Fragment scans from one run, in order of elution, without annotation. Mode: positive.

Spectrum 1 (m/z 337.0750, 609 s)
(95.0861,3);(112.8961,100);(114.8934,44);(121.1015,4);(301.2165,3);(319.2251,4);(337.0752,36)

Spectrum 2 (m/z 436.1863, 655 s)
(57.0707,4);(112.8961,22);(114.8935,4);(136.9403,22);(161.9718,5);(179.9825,100);(183.1742,4);(257.2113,73);(393.1434,13)

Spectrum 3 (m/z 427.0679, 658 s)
(121.0288,100);(139.1119,3);(203.1280,16);(333.0759,45);(409.1071,62)

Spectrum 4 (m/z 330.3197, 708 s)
(98.9847,25);(268.2635,14);(269.2669,100);(330.3191,3)

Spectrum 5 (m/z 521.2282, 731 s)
(68.9626,4);(88.9644,5);(89.0601,5);(91.0271,4);(92.8919,4);(112.8960,9);(144.0517,5);(165.2022,5);(184.0733,42);(185.0768,25);(186.0777,36);(187.0809,7);(210.9770,100);(259.8966,4);(265.0990,5);(274.6929,4);(281.2360,5);(287.6880,5);(301.0583,10);(311.2581,72);(337.3393,5);(361.0873,5);(422.9650,5);(454.9146,5);(506.4219,5)

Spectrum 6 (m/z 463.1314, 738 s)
(73.0475,14);(91.0579,25);(112.8960,14);(149.0451,12);(167.0557,18);(223.0638,63);(225.0431,38);(281.0508,11);(285.0099,15);(299.0616,100);(324.9878,3);(342.0186,4);(355.0695,12);(359.0282,14);(360.0288,44);(389.0945,3)

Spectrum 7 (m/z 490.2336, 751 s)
(112.8963,6);(136.9402,21);(161.9719,6);(179.9825,100);(311.2581,45);(447.1896,8)

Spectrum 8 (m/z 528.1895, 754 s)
(83.8784,1);(105.0919,1);(112.8961,8);(114.8937,1);(156.8857,15);(174.8961,1);(199.9276,2);(217.9383,17);(246.7840,1);(248.0095,1);(293.7327,1);(300.9025,1);(331.1425,1);(370.9110,1);(467.1353,5);(485.1471,9);(528.1893,100)

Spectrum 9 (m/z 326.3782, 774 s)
(98.9847,100);(174.9923,13);(326.3780,75)

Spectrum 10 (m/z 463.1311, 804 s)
(73.0474,20);(91.0580,38);(149.0451,11);(167.0554,33);(223.0638,81);(225.0429,35);(281.0507,20);(285.0095,22);(299.0616,100);(342.0166,4);(355.0695,12);(359.0287,17);(360.0288,39)

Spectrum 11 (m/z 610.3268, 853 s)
(73.0475,8);(86.0970,90);(91.0581,15);(104.1073,3);(112.8961,10);(114.8936,4);(162.9559,100);(239.0952,9);(285.0095,20);(299.0611,10);(355.0699,28);(389.3040,10);(551.2538,10)

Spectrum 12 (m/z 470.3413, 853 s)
(66.9028,4);(66.9049,2);(85.0290,2);(112.8961,18);(114.8934,9);(127.0327,8);(128.0405,7);(141.0481,6);(158.0747,2);(168.0771,1);(185.0380,4);(186.0879,1);(188.8255,1);(202.0645,17);(246.7842,1);(260.7599,1);(262.7585,1);(264.7555,1);(408.3417,2);(424.3343,1);(425.3199,3);(426.3513,5);(452.3309,10);(470.3411,100)

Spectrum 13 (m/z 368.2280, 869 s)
(69.9204,29);(75.0184,24);(79.9402,22);(87.9050,23);(101.0602,100);(101.0865,22);(351.7285,25)

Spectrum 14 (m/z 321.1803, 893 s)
(98.9848,3);(112.8962,28);(114.8934,11);(321.1801,100)

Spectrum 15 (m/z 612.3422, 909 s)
(71.0737,4);(73.0473,4);(86.0970,88);(91.0579,4);(112.8961,13);(114.8936,4);(162.9558,100);(391.3210,17);(553.2679,13)

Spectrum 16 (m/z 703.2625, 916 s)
(73.0475,4);(91.0580,11);(112.8962,6);(223.0638,3);(285.0097,9);(299.0622,9);(300.0620,3);(318.9382,100);(355.0697,9);(356.0691,12);(359.0291,8);(360.0299,4);(523.1992,81);(703.2612,25)

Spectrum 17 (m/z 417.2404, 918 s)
(69.0706,43);(71.0862,63);(83.0861,54);(95.0860,90);(107.0856,63);(109.1016,100);(112.8962,68);(125.1331,47);(129.0549,50);(131.0832,42);(133.1015,77);(189.1644,50);(213.1651,47);(292.2015,46)

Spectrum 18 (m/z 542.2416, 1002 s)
(94.9302,9);(112.8960,15);(114.8935,2);(156.8858,6);(199.9281,2);(217.9384,4);(481.1536,2);(481.1882,49);(499.1987,6);(542.2413,100)

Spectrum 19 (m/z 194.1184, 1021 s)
(58.0660,12);(67.0520,2);(135.0442,22);(149.0598,2);(194.1177,100)

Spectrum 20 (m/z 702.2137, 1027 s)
(73.0475,25);(91.0579,55);(112.8961,18);(114.8933,4);(149.0449,10);(167.0555,16);(223.0636,34);(225.0429,17);(268.9774,6);(281.0501,12);(285.0096,66);(299.0615,43);(341.0176,9);(355.0696,100);(359.0283,79)

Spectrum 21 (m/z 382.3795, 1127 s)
(97.1018,48);(112.8960,100);(114.8938,99)

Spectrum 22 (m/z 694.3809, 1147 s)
(112.8961,1);(140.9117,4);(183.9538,8);(201.9644,13);(261.1233,1);(315.1697,1);(359.1598,3);(375.1336,1);(413.2071,2);(418.1763,1);(440.1575,25);(451.1630,1);(494.2048,9);(651.3405,8);(694.3828,100)

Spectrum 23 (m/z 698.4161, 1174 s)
(81.0706,4);(83.0860,5);(109.1017,4);(112.8961,25);(114.8934,4);(136.9401,23);(161.9722,3);(179.9823,100);(184.0734,21);(215.1431,3);(334.1346,3);(409.7568,3);(492.1486,3);(519.4398,12)

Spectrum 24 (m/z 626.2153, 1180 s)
(57.0707,3);(59.0500,10);(71.0863,9);(73.0475,21);(91.0580,33);(112.8962,28);(114.8932,5);(167.0556,4);(223.0635,31);(225.0431,16);(281.0513,5);(285.0098,51);(299.0615,49);(306.2793,9);(308.2946,20);(319.3105,100);(321.3261,45);(341.0167,4);(355.0697,75);(359.0285,30)

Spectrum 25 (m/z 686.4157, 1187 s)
(57.0707,3);(95.0860,5);(109.1017,4);(112.8960,9);(136.9403,17);(179.9824,100);(184.0735,8);(213.1123,4);(227.1277,9);(507.4404,13)

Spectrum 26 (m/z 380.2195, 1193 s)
(51.0391,15);(57.0707,27);(76.9943,17);(81.8727,16);(89.0603,100);(102.9021,17);(112.8964,21);(126.0223,88);(141.8979,17);(145.8918,17);(155.0106,79);(183.1746,39);(226.2165,63);(233.0789,26);(245.9178,19);(251.0888,19)

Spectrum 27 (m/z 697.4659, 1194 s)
(112.8961,4);(145.9769,100);(158.8839,3);(163.9875,30);(201.9256,3);(338.6887,3);(579.5217,3);(684.3264,3);(697.4587,4)

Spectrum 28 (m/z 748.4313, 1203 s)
(112.8962,12);(136.9403,22);(161.9717,10);(179.9824,100);(184.0733,10)

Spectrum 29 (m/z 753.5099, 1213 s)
(86.0970,5);(184.0735,98);(185.0768,12);(753.5101,100)

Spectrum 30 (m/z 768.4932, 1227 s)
(71.0737,5);(86.0970,62);(162.9558,100);(184.0735,29);(185.0769,5);(547.4721,10);(709.4200,4)

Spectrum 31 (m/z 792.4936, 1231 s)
(71.0736,7);(86.0970,68);(162.9557,100);(184.0734,18);(311.2579,5);(571.4723,4)

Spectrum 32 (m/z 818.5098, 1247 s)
(71.0737,7);(86.0970,71);(162.9559,100);(184.0735,32);(597.4882,8)

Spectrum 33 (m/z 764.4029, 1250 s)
(86.0971,1);(156.8855,6);(168.0785,10);(184.0735,13);(199.9278,4);(217.9383,9);(331.1436,7);(429.1802,1);(467.1357,1);(510.1785,20);(528.1886,1);(721.3605,6);(764.4026,100)

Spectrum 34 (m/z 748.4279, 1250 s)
(140.9117,5);(183.9538,9);(184.0735,2);(201.9644,16);(315.1698,3);(413.2065,4);(429.1813,3);(451.1621,3);(472.2225,2);(494.2046,40);(705.3876,7);(748.4289,100)

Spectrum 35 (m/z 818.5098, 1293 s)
(71.0737,6);(86.0971,80);(112.8961,7);(162.9559,100);(184.0735,57);(313.2735,6);(597.4875,6)

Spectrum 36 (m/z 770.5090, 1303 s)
(86.0970,36);(162.9558,50);(184.0734,100);(185.0769,13);(186.0777,7);(549.4877,6)

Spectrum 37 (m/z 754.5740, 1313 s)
(81.0705,3);(86.0970,32);(95.0860,3);(146.9818,100);(184.0734,54);(439.2217,5);(549.4879,26);(571.4694,28)

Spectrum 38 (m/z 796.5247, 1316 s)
(71.0736,6);(86.0970,68);(162.9558,100);(184.0735,75);(185.0769,11);(186.0778,4);(575.5034,9)

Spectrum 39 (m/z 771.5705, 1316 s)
(86.0970,12);(162.9558,12);(184.0735,100);(185.0769,14)

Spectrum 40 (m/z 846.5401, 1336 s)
(71.0737,7);(86.0970,70);(162.9558,100);(184.0735,15);(625.5176,7)

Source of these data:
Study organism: Bathymodiolus antarcticus|1684310
Mass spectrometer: Q Exactive
Preparation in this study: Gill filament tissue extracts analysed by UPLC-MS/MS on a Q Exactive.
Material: gill filament
Title: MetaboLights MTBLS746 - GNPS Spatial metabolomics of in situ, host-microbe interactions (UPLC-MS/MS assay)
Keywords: GNPS Metabolomics MetaboLights
MassIVE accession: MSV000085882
